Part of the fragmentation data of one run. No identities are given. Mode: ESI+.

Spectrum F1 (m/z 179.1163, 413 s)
121.061(100), 91.047(61), 108.059(53), 103.050(45), 109.057(25), 102.047(18), 122.067(15), 111.052(14), 150.133(14), 106.055(13), 96.036(12), 105.065(12), 125.040(12), 131.073(12)

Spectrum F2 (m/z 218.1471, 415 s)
150.078(100), 108.042(37), 123.064(19), 109.048(14), 133.052(8), 96.049(8), 151.081(7), 135.055(4), 106.039(4), 162.077(4), 134.045(3)

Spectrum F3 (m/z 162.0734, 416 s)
95.030(100), 105.068(60), 91.049(53), 120.056(40), 108.041(38), 121.051(38), 102.037(33), 145.075(30), 127.019(28), 122.055(26), 136.076(26), 104.046(24), 103.081(23), 134.057(19)

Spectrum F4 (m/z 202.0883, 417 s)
115.049(100), 130.065(83), 104.054(67), 103.045(43), 116.058(43), 131.059(41), 132.078(35), 117.057(33), 89.030(24), 108.036(24), 111.031(22), 102.045(20), 135.094(19), 142.059(18)

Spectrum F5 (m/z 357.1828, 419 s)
357.179(100), 164.070(12), 355.208(10), 313.135(8), 324.136(7), 165.067(6), 105.052(6), 134.054(6), 320.101(5), 297.138(5), 110.057(5), 267.179(5), 284.110(5), 342.173(5)

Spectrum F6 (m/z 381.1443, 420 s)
150.077(100), 381.147(62), 109.050(16), 379.174(13), 123.065(8), 363.127(8), 162.069(7), 151.076(6), 133.047(5), 218.146(5), 108.049(3)

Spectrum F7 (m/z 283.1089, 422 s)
267.109(100), 265.088(19), 136.037(12), 266.134(7), 108.043(6), 123.045(6), 258.140(6), 115.080(5), 105.055(5), 155.066(5), 102.042(5), 250.991(5), 141.054(5), 152.043(5)

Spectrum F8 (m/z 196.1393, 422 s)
122.058(100), 94.060(81), 136.075(16), 106.065(13), 103.042(11), 93.046(9), 89.033(9), 95.066(8), 146.088(8), 123.055(8), 135.062(8), 140.066(8), 142.075(7), 105.058(7)

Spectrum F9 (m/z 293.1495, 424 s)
293.149(100), 147.090(10), 131.060(5), 132.071(4), 291.242(3), 120.074(2), 275.115(2), 130.061(2), 145.072(2), 104.040(2), 263.078(2), 273.129(2), 115.035(1), 143.070(1)

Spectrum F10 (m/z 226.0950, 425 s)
91.050(100), 162.091(32), 108.046(19), 92.054(13)

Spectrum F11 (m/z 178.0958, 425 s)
103.051(100), 117.055(78), 132.071(75), 115.056(69), 106.064(54), 118.060(48), 116.044(47), 130.067(29), 104.052(28), 121.062(22), 105.043(22), 90.046(20), 120.076(20), 89.034(16)

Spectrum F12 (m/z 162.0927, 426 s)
95.033(100), 120.044(71), 121.052(24), 96.041(18), 91.052(17), 108.046(11), 117.054(10), 122.058(10), 136.078(10), 89.036(9), 93.054(8), 112.043(7), 146.058(6), 134.062(5)

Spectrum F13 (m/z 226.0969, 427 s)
91.050(100), 162.091(38), 108.046(19), 92.054(10), 163.094(5), 118.064(4)

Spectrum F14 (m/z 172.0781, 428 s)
102.044(100), 103.043(20), 129.058(18), 128.047(17), 105.075(11), 130.062(8), 126.030(8), 114.123(7), 98.090(6), 116.058(5), 132.044(5), 117.042(5), 169.042(5), 107.087(5)

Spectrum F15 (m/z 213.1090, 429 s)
115.053(100), 140.049(18), 116.055(12), 195.094(8), 141.056(6), 167.067(5)

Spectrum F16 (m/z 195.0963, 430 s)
115.052(100), 113.035(18), 117.043(15), 116.062(11), 91.048(8), 195.095(8), 90.032(8), 140.069(7), 103.049(7), 128.048(6), 89.032(6), 139.051(6), 141.064(5), 94.063(5)

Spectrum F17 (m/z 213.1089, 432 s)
115.053(100), 140.049(21), 116.054(12), 195.095(9), 141.055(6), 167.069(5)

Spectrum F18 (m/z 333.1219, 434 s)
118.061(100), 130.062(93), 158.057(42), 276.102(18), 110.057(17), 159.068(16), 331.142(16), 115.052(15), 129.054(15), 96.075(14), 99.043(14), 91.049(13), 140.047(12), 315.095(12)

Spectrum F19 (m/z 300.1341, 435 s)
283.112(100), 261.124(93), 282.126(80), 300.138(69), 130.064(51), 120.077(33), 103.054(28), 284.136(22), 104.050(19), 113.072(18), 114.061(15), 118.062(11), 272.125(10), 131.061(9)

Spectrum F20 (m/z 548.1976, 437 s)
261.118(100), 284.104(64), 288.118(42), 546.223(42), 289.116(36), 315.147(32), 511.225(31), 365.178(27), 113.024(26), 415.166(26), 268.094(26), 324.119(26), 518.258(25), 185.052(24)

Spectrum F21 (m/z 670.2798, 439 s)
280.099(100), 279.088(58), 317.076(49), 261.125(46), 264.108(42), 262.125(39), 391.112(32), 54.043(28), 136.066(28), 276.076(27), 403.152(27), 525.670(27), 255.092(26), 340.219(25)

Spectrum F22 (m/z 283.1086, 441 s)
264.090(100), 267.110(87), 281.114(70), 263.087(69), 265.106(33), 129.046(32), 157.076(31), 120.047(30), 115.047(29), 111.100(25), 121.068(25), 131.046(25), 133.080(24), 268.114(24)

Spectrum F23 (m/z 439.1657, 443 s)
407.157(100), 437.212(73), 307.127(60), 275.101(47), 408.144(36), 306.196(30), 118.060(28), 292.123(27), 274.087(26), 122.064(21), 107.045(20), 265.076(19), 130.068(18), 282.036(18)

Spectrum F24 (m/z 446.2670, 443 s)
98.090(100), 430.188(76), 444.177(73), 103.041(59), 316.154(59), 268.112(56), 315.130(55), 362.063(50), 429.236(47), 300.163(46), 314.159(46), 317.132(44), 97.066(44), 366.112(41)

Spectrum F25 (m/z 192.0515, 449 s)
116.045(100), 120.044(77), 117.060(54), 91.048(40), 119.040(32), 105.056(30), 89.037(28), 135.096(25), 92.064(24), 107.069(22), 109.039(21), 162.052(21), 126.057(18), 128.060(17)

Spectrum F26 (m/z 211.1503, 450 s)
114.089(100), 98.052(38), 138.125(37), 154.074(23), 115.054(22), 155.155(16), 127.082(15), 97.067(14), 110.056(13), 183.146(12), 112.024(11), 109.081(10), 125.070(10), 137.070(9)

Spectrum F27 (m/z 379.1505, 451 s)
347.122(100), 301.113(62), 329.107(48), 377.156(20), 360.130(18), 361.110(17), 348.124(17), 343.167(8), 333.127(7), 363.101(7), 362.149(6), 302.123(6), 321.077(6), 136.060(6)

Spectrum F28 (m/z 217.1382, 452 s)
103.052(100), 104.043(81), 147.084(65), 155.052(65), 130.068(59), 145.074(54), 131.059(48), 106.064(45), 174.059(38), 118.072(36), 132.076(36), 128.048(33), 115.045(30), 150.073(27)

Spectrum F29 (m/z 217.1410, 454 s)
131.059(100), 147.088(95), 103.055(74), 132.073(72), 117.055(54), 120.074(53), 145.073(38), 148.091(33), 105.066(27), 106.060(27), 108.043(26), 104.054(25), 94.063(23), 92.051(23)

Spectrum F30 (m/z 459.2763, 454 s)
457.213(100), 442.140(61), 250.085(50), 427.148(45), 130.069(44), 284.122(43), 278.086(42), 342.189(42), 326.143(39), 133.086(38), 444.168(38), 293.107(36), 385.028(32), 443.168(32)

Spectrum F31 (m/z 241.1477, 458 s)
154.069(100), 115.055(57), 182.093(22), 155.071(13), 239.112(12), 114.046(11), 181.071(10), 195.106(10), 183.093(7), 166.020(7), 136.039(6), 161.111(6), 223.118(6), 123.065(6)

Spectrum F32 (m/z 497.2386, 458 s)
497.235(100), 495.232(18), 157.058(8), 312.127(7), 328.146(6), 282.125(6), 460.128(6), 308.125(6), 456.115(5), 275.100(5), 408.154(5), 453.168(5), 455.162(5), 464.095(5)

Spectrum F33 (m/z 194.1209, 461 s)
121.063(100), 103.053(32), 91.051(12), 122.067(10), 93.064(5), 102.041(5), 104.056(4)

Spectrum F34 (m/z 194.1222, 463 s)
121.063(100), 103.052(32), 91.050(13), 122.068(8), 93.065(5), 104.056(4)

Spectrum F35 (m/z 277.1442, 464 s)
107.049(100), 103.050(34), 120.076(29), 91.049(25), 136.073(22), 130.085(21), 108.052(13), 119.047(11), 147.092(11), 137.077(9), 259.121(7), 121.020(6), 92.053(6), 131.077(6)

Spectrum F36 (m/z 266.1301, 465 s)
266.129(100), 154.067(21), 155.065(11), 128.052(8), 127.045(5), 111.036(5), 145.094(3), 115.050(3), 181.077(3), 146.053(3), 163.069(3), 123.067(2), 264.148(2), 103.045(2)

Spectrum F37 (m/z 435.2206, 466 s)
435.220(100), 419.136(4), 419.246(4), 105.073(4), 370.134(4), 288.121(4), 271.139(4), 292.144(4), 375.142(4), 293.118(4), 433.157(4), 260.072(3), 404.170(3), 136.078(3)

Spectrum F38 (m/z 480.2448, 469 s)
480.242(100), 348.206(45), 478.232(18), 269.105(15), 316.171(15), 272.086(11), 270.078(10), 463.153(10), 306.181(9), 334.173(9), 448.211(9), 328.102(8), 296.116(8), 465.191(8)

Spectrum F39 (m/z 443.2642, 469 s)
441.177(100), 274.144(56), 285.105(48), 284.108(38), 314.192(38), 266.093(36), 275.156(36), 278.120(35), 428.130(33), 379.148(32), 426.046(32), 312.072(30), 136.074(29), 401.323(29)

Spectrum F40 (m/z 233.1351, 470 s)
130.062(100), 131.058(92), 105.061(83), 115.047(66), 103.049(54), 91.053(45), 118.063(41), 100.035(40), 128.045(38), 132.043(35), 170.065(35), 134.055(34), 102.045(33), 117.066(32)

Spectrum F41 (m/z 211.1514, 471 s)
114.091(100), 98.055(37), 138.125(34), 127.085(12), 211.148(11), 115.090(10), 183.152(8), 153.067(7), 154.074(6), 108.076(5), 155.155(5), 140.047(4), 139.128(4), 166.122(4)

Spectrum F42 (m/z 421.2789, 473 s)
114.091(100), 211.141(40), 138.125(33), 98.058(13), 115.094(11), 110.066(8), 403.169(6), 154.080(6), 127.083(5), 337.128(5), 419.233(5), 391.142(5), 303.084(5), 99.080(4)

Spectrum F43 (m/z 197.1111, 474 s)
115.054(100), 154.069(33), 182.085(19), 116.048(13), 122.065(13), 121.048(12), 119.082(11), 109.060(10), 132.056(10), 95.043(10), 155.068(9), 102.052(7), 128.051(6), 140.044(6)

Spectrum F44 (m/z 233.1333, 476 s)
103.053(100), 117.072(53), 106.066(51), 104.045(50), 91.049(48), 115.052(45), 114.136(35), 114.032(33), 128.058(31), 119.046(29), 129.041(28), 118.061(26), 145.067(25), 120.067(25)

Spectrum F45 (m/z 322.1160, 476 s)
147.091(100), 320.128(53), 303.082(49), 132.058(33), 302.092(31), 109.070(28), 115.049(25), 277.114(25), 305.084(25), 111.059(23), 274.059(23), 291.172(22), 263.122(20), 288.105(20)

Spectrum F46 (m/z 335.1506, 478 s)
335.148(100), 333.132(11), 275.104(6), 130.060(5), 318.187(5), 118.059(4), 158.066(3), 154.067(3), 316.194(3), 110.068(3), 266.100(3), 274.092(3), 319.171(3), 99.050(3)

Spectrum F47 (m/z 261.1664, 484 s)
109.063(100), 131.058(92), 130.061(90), 147.096(84), 104.049(81), 120.083(80), 132.061(76), 115.057(75), 118.041(68), 103.049(53), 95.076(50), 109.008(50), 121.024(47), 116.078(46)

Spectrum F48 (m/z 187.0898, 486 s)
115.052(100), 116.049(48), 104.044(48), 131.066(36), 117.041(31), 138.044(20), 118.058(18), 91.047(17), 117.098(16), 126.102(15), 102.043(14), 114.033(14), 130.100(14), 144.093(14)

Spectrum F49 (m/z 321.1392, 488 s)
319.155(100), 303.140(72), 273.111(38), 130.062(37), 259.090(32), 143.080(29), 305.148(29), 285.124(28), 304.099(27), 128.054(26), 250.103(26), 129.044(25), 146.088(25), 131.063(24)

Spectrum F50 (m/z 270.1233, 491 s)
116.107(100), 130.072(42), 251.110(41), 118.067(39), 180.110(30), 106.024(29), 131.122(28), 149.057(28), 154.074(25), 182.136(25), 96.040(24), 119.079(24), 133.047(24), 256.058(24)

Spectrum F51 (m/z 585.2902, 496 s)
585.285(100), 583.198(5), 409.143(4), 357.212(3), 312.138(3), 319.089(3), 569.164(3), 339.104(3), 356.224(3), 332.149(3), 255.072(3), 145.121(2), 471.232(2), 305.123(2)

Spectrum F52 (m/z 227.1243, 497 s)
115.051(100), 209.103(20), 140.050(18), 116.058(16), 168.063(10), 141.063(9), 105.062(8), 102.053(7), 90.041(7), 106.065(6), 124.074(6), 167.032(6), 104.001(5), 98.056(5)

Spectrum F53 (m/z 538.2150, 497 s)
536.262(100), 474.187(32), 328.062(15), 358.224(13), 310.063(10), 321.110(10), 535.215(10), 330.083(10), 400.246(9), 472.240(9), 315.081(7), 478.146(7), 436.143(7), 475.196(7)

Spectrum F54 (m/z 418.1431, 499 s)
302.100(100), 98.055(38), 114.088(28), 416.181(20), 303.110(17), 211.140(11), 270.069(9), 118.062(9), 367.323(9), 385.173(9), 374.118(9), 149.080(9), 344.124(7), 383.139(7)

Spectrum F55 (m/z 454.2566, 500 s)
435.335(100), 408.253(53), 394.241(50), 452.209(48), 409.259(38), 336.228(31), 436.351(27), 100.108(23), 420.188(20), 365.216(19), 129.067(16), 267.111(16), 118.065(15), 283.130(15)

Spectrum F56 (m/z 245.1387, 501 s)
120.079(100), 103.051(60), 98.053(23), 154.073(14), 121.081(12), 109.072(8), 125.068(7), 112.023(7), 91.051(6), 104.056(5), 105.066(5), 137.068(5), 153.070(5), 131.050(4)

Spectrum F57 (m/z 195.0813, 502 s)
91.047(100), 125.067(69), 147.089(53), 121.059(48), 104.044(47), 111.044(40), 126.062(40), 110.057(39), 124.111(39), 102.037(38), 146.119(33), 105.064(32), 127.056(28), 97.998(27)

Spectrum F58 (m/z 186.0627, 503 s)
112.020(100), 113.028(97), 144.045(34), 115.052(29), 116.053(17), 114.021(14), 95.992(14), 126.033(12), 92.044(12), 97.006(12), 117.034(11), 98.004(10), 128.051(10), 94.983(9)

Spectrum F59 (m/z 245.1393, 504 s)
120.079(100), 103.052(65), 98.054(20), 154.073(20), 121.080(11), 153.066(9), 104.056(7), 125.068(6), 105.065(6), 137.070(5), 112.028(5), 91.049(4)

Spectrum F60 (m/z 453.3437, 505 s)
453.340(100), 435.331(22), 100.108(17), 436.326(4), 451.223(2), 336.232(2), 111.046(2), 98.090(2), 120.078(2), 408.263(1), 105.064(1), 436.139(1), 296.142(1), 101.113(1)

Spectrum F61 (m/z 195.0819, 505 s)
125.073(100), 98.052(67), 118.038(36), 110.063(35), 124.062(34), 190.951(34), 121.082(33), 116.050(33), 103.050(32), 117.051(32), 97.965(27), 107.060(27), 128.052(27), 94.055(24)

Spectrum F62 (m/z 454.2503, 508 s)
435.328(100), 100.110(38), 436.328(31), 452.201(20), 409.252(17), 326.280(14), 136.062(13), 338.216(13), 106.062(12), 394.236(11), 180.096(11), 119.089(11), 365.210(10), 325.194(10)

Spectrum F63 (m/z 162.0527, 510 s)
105.061(100), 118.057(89), 103.048(75), 93.052(42), 120.037(34)

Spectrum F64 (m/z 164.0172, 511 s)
105.063(100), 103.054(70), 110.062(42), 108.058(30), 120.043(26), 106.072(26), 124.101(24), 136.019(24), 94.066(21), 130.062(11), 102.040(6)

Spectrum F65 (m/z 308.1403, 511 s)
308.140(100), 110.062(13), 306.189(11), 106.067(10), 159.090(10), 292.103(8), 290.166(5), 105.058(4), 111.074(4), 116.047(3), 263.080(3), 293.078(3), 120.074(3), 289.133(3)

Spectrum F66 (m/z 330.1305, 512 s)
312.109(100), 330.131(66), 297.131(26), 313.113(24), 328.153(22), 314.114(14), 115.051(14), 284.107(13), 282.100(12), 118.061(9), 120.040(9), 108.039(8), 109.061(8), 300.136(8)

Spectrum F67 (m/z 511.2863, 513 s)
481.230(100), 509.234(76), 130.038(58), 394.234(58), 381.142(52), 282.119(48), 409.251(48), 114.057(41), 493.926(39), 315.224(38), 496.193(38), 260.083(37), 433.111(37), 508.270(36)

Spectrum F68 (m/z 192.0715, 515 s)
103.045(100), 104.024(29), 105.061(22), 117.054(18), 131.061(14), 92.045(13), 135.040(13), 177.042(13), 107.037(12), 91.051(12), 119.052(12), 178.037(8), 178.790(8), 130.066(8)

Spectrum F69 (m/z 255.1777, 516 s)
130.118(100), 110.057(55), 253.125(47), 105.033(43), 91.056(40), 115.050(34), 129.069(30), 128.064(27), 150.059(20), 121.072(19), 166.120(19), 131.123(19), 140.054(18), 169.073(18)

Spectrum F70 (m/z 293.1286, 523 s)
130.064(100), 120.041(56), 158.060(23), 131.066(15), 103.050(11), 291.168(10), 118.067(9), 104.045(8), 160.067(8), 262.079(7), 92.048(6), 125.091(6), 127.088(6), 275.117(6)

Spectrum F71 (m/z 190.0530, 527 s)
116.051(100), 89.034(69), 172.039(25), 144.042(16), 134.053(15), 117.052(9), 128.047(8), 93.025(6), 105.065(6), 106.039(5), 130.045(5), 145.082(5), 129.037(5), 112.081(5)

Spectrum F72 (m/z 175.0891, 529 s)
130.063(100), 103.053(75), 118.071(18), 157.075(15), 102.043(14), 104.051(11), 131.069(11), 128.053(9), 92.048(6), 132.083(5), 117.067(4), 129.042(4), 133.919(4), 141.966(4)

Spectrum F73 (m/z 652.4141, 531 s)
635.380(100), 652.407(95), 636.389(27), 309.185(9), 591.355(8), 133.086(7), 397.245(6), 637.409(5), 547.333(5), 353.211(4), 439.165(3), 436.196(3), 441.285(3), 485.301(3)

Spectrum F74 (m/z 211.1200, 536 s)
154.064(100), 115.053(63), 155.067(41), 181.079(34), 128.052(29), 182.083(26), 116.052(26), 140.045(17), 129.054(17), 109.066(14), 97.063(13), 102.042(12), 113.047(11), 103.048(10)

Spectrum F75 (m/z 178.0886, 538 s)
120.043(100), 95.035(57), 121.059(31), 92.042(27), 117.058(22), 103.047(22), 135.061(18), 108.070(15), 136.100(14), 105.053(13), 119.058(12), 137.084(11), 107.072(11), 142.061(7)

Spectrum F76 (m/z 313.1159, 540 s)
281.090(100), 282.094(17), 313.118(7), 263.083(5), 167.059(3), 125.068(3)

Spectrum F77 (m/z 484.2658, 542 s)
484.267(100), 482.228(24), 467.190(4), 120.075(4), 352.119(3), 466.150(3), 286.155(3), 261.098(3), 469.235(3), 410.124(3), 356.135(2), 425.256(2), 119.085(2), 424.194(2)

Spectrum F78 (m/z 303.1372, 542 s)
303.141(100), 103.044(48), 269.089(28), 286.103(27), 270.099(26), 283.163(26), 288.087(26), 258.118(25), 146.083(24), 261.076(23), 284.146(23), 96.030(22), 107.055(22), 287.169(21)

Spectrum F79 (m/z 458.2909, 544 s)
458.289(100), 456.289(35), 260.233(12), 304.226(8), 455.296(5), 98.098(4), 438.257(3), 442.251(3), 315.183(2), 425.231(2), 109.085(2), 397.286(2), 439.150(2), 261.235(2)

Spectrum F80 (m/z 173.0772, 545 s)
91.048(100), 120.044(75), 102.085(61), 117.034(55), 103.059(54), 131.064(51), 118.064(50), 146.054(49), 147.092(48), 110.103(45), 105.050(44), 145.070(44), 102.036(42), 104.044(41)

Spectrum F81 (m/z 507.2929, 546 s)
375.245(100), 376.260(33), 314.196(32), 136.060(16), 331.237(11), 377.244(7), 505.175(7), 473.222(7), 368.144(6), 363.144(6), 355.100(6), 332.241(6), 347.122(6), 381.113(5)

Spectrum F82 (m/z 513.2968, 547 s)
513.293(100), 511.249(8), 396.244(4), 410.256(3), 278.180(3), 407.220(3), 392.246(3), 495.131(3), 352.139(2), 303.144(2), 510.234(2), 383.256(2), 378.094(2), 295.138(2)

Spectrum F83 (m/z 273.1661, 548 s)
273.165(100), 271.143(6), 271.072(4), 110.986(3), 107.083(3), 117.059(3), 132.071(2), 91.048(2), 95.081(2), 110.052(2), 189.843(2), 258.090(2), 118.086(2), 128.109(2)

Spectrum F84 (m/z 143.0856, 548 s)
113.023(100), 97.026(37), 112.023(34), 114.034(33), 126.090(29), 126.031(23)

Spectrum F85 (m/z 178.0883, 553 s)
134.059(100), 117.055(85), 105.057(65), 106.065(58), 108.044(57), 178.089(52), 120.040(46), 95.038(35), 133.051(32), 109.046(31), 103.043(30), 121.066(25), 104.050(25), 115.054(24)

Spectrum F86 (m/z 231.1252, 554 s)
117.054(100), 115.053(82), 118.063(62), 130.066(59), 144.078(39), 113.052(39), 114.046(37), 107.073(36), 129.049(33), 91.049(32), 139.070(30), 116.051(28), 99.016(26), 107.011(24)

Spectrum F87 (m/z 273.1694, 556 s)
273.166(100), 103.049(4), 130.066(4), 271.171(3), 147.103(3), 257.133(2), 100.076(2), 105.065(2), 137.067(2), 138.056(2), 116.103(2), 94.067(2), 118.075(1), 114.093(1)

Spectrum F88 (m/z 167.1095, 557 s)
108.043(100), 149.085(55), 133.086(51), 150.048(49), 91.050(45), 139.081(45), 115.053(43), 118.060(40), 103.052(39), 107.103(38), 104.057(34), 105.062(12)

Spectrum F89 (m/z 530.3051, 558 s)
530.304(100), 456.283(12), 284.148(6), 528.291(6), 130.059(6), 365.225(5), 285.128(5), 457.269(4), 119.086(4), 400.264(4), 322.103(4), 370.163(4), 394.202(3), 514.195(3)

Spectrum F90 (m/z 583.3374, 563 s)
583.331(100), 581.315(25), 123.076(5), 426.264(5), 301.135(5), 312.122(5), 427.257(5), 284.140(4), 300.124(4), 475.139(4), 304.152(4), 364.221(3), 351.186(3), 428.278(3)

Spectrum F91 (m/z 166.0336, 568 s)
125.002(100), 97.009(98), 105.068(43), 107.051(23), 118.044(15), 112.038(15), 138.033(14), 149.125(14), 98.012(14), 125.071(14), 148.080(14), 120.075(13), 121.090(12), 130.065(12)

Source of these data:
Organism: Bacteria (unidentified marine isolate)
MS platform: micrOTOF-Q II
Preparation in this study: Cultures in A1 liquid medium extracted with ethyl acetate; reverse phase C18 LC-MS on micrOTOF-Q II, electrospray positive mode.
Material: bacterial culture extract
Method: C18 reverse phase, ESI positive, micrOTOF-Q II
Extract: ethyl acetate
Insecticidal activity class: C
Medium: A1 liquid medium
Study: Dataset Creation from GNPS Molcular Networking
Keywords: Marine, Bacteria
Accession: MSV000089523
